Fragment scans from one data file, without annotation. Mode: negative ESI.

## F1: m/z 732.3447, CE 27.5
61.9883[100.0]

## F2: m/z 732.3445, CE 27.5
61.9883[100.0]

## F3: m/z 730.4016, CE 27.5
61.9883[100.0]

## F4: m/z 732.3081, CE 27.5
61.9883[100.0]

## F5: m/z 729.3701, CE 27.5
59.0137[5.5], 61.9883[5.9], 71.0136[4.5], 83.0502[4.6], 89.0246[4.0], 163.1131[3.7], 179.1430[2.0], 191.0559[12.7], 195.1390[5.7], 197.1177[3.9], 201.1129[21.4], 205.1239[3.2], 207.1020[3.2], 209.1181[100.0], 210.1211[6.2], 211.1335[3.7], 223.1338[45.9], 224.1374[3.6], 225.1129[2.2], 227.1289[12.8], 235.0822[3.3], 253.0927[13.1], 309.2065[6.2], 445.2091[2.2], 459.2201[3.0]

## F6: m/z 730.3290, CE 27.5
61.9883[100.0]

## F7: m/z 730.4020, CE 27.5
61.9883[100.0]

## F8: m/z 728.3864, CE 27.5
61.9883[100.0]

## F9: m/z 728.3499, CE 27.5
61.9883[100.0]

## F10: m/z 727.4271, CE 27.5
59.0138[19.1], 61.9883[2.2], 71.0137[2.8], 101.0244[2.7], 171.1026[90.1], 172.1062[4.7], 209.1182[5.2], 210.1218[2.8], 235.0819[3.6], 253.0927[8.5], 277.2171[100.0], 278.2206[9.6], 279.2332[4.8], 280.2369[3.4], 281.2437[2.9]

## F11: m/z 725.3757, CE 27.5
59.0138[13.7], 61.9884[2.1], 69.0346[2.9], 71.0137[3.2], 89.0245[2.1], 101.0243[3.1], 167.1076[2.5], 169.1225[2.9], 179.1439[3.2], 195.1390[9.8], 197.1182[45.2], 198.1216[2.5], 205.1232[9.1], 223.1338[100.0], 224.1369[7.9], 235.0818[3.5], 253.0928[8.2], 291.1969[4.2], 309.2070[11.2], 441.2122[2.0], 459.2234[15.6], 460.2284[2.0]

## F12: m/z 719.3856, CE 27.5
59.0138[2.9], 61.9883[6.5], 71.0138[2.5], 83.0138[2.4], 83.0502[5.0], 89.0245[2.2], 101.0244[3.1], 125.0974[2.7], 163.1128[3.9], 165.1285[3.4], 191.1079[2.7], 209.1182[100.0], 210.1212[5.7], 227.1287[10.1], 235.0821[3.0], 253.0926[11.4], 273.1705[83.6], 274.1739[4.9]

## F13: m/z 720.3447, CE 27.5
61.9883[100.0]

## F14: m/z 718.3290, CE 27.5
61.9883[100.0]

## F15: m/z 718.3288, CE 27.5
61.9883[100.0]

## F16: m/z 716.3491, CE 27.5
59.0138[2.2], 61.9883[100.0]

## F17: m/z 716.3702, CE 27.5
61.9883[100.0]

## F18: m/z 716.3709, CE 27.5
61.9883[100.0]

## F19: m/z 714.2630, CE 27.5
61.9883[100.0], 78.9591[2.9], 255.2332[2.0]

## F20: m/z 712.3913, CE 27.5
61.9883[100.0], 191.0560[3.4]

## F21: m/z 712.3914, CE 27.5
61.9883[100.0]

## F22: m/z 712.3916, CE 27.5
61.9883[100.0]

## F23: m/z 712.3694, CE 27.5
61.9883[100.0], 145.0297[2.9], 649.3735[3.0]

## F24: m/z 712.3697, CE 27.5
61.9883[100.0], 133.0295[11.2], 135.0454[2.0], 161.0244[45.9], 162.0280[2.4], 179.0344[2.6], 649.3740[61.2], 650.3777[11.0]

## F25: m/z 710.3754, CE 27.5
61.9883[100.0], 209.1172[2.8], 277.2181[2.0], 305.1757[6.0]

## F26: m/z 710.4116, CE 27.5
61.9883[100.0]

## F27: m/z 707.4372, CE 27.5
59.0138[4.0], 61.9884[2.6], 71.0138[3.2], 78.9591[15.9], 89.0243[2.0], 101.0244[2.1], 109.0659[4.7], 152.9959[17.3], 163.1127[2.9], 183.1387[4.7], 207.1025[8.5], 211.1339[100.0], 212.1373[6.7], 225.1131[8.3], 235.0822[3.1], 253.0922[7.6], 253.2175[3.7], 277.2171[83.6], 278.2207[8.1], 447.2227[2.7], 453.1528[15.8], 689.3688[5.6]

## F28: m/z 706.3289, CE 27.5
61.9883[100.0]

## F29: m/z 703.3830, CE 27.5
61.9884[56.1], 78.9590[60.4], 85.8959[10.7], 131.8894[13.1], 152.9960[22.2], 153.8163[12.0], 207.1032[13.0], 209.1180[33.6], 211.0031[11.1], 239.1276[13.0], 241.1441[52.7], 253.0941[15.1], 255.2323[100.0], 256.2356[26.5], 257.2397[13.9], 277.2177[25.6], 664.9377[13.7]

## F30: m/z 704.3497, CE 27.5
61.9883[100.0], 78.9590[2.6]

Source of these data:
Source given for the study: Nyssa sinensis
Mass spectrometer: Q Exactive
Study: Reference metabolome of Nyssa sinensis, several tissues, redundant spectra removed
